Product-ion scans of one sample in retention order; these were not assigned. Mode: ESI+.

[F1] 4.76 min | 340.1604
177.089 100
105.032 16
201.111 11
178.092 9
163.073 3
195.100 2
123.041 2

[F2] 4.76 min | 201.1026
129.052 100
101.057 91
111.042 80
185.010 32
157.012 27
105.033 24
143.028 19
199.053 17
147.061 17
123.116 16

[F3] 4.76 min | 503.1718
342.120 100
379.103 40
361.095 24
343.121 18
201.109 13
105.033 13
239.055 12
177.088 9
381.110 9
275.083 8

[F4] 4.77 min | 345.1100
163.073 100
105.032 45
164.075 25
177.088 12
178.091 8
240.230 7
305.141 6
106.038 5
241.230 5
129.050 5

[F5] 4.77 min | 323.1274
177.089 100
105.031 34
201.107 19
178.091 15
321.105 7
106.035 6
123.041 5
321.202 5
202.113 4
285.274 4

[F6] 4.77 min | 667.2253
345.128 100
346.130 27
347.133 9
365.138 9
129.070 9
321.206 8
353.224 7
224.133 7
256.167 7
366.162 7

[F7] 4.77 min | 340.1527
177.088 100
105.032 66
163.073 58
338.105 26
178.091 17
201.111 16
337.104 6
106.035 6
305.176 6
211.084 6

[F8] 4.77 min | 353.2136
187.115 100
351.215 79
263.173 63
322.150 63
161.091 61
208.053 61
251.051 61
178.997 58
199.008 58
201.053 58

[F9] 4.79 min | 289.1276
201.110 100
183.103 93
273.171 81
280.172 77
159.079 72
227.199 72
132.055 60
193.118 60
212.070 56
105.067 54

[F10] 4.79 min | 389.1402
387.177 100
177.087 44
105.032 21
217.073 19
273.027 17
251.042 17
167.035 14
292.148 13
131.081 12
229.142 12

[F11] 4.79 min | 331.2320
149.059 100
105.033 28
295.223 18
150.061 15
106.036 13
151.065 9
296.227 9
178.983 8
277.213 8
120.920 6

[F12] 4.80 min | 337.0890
335.217 100
177.090 11
335.178 9
314.049 5
241.142 5
249.189 5
281.255 5
329.698 5
312.236 4
149.094 4

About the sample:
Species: Homo sapiens
Instrument: maXis
Sample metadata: material: skin swab
Project: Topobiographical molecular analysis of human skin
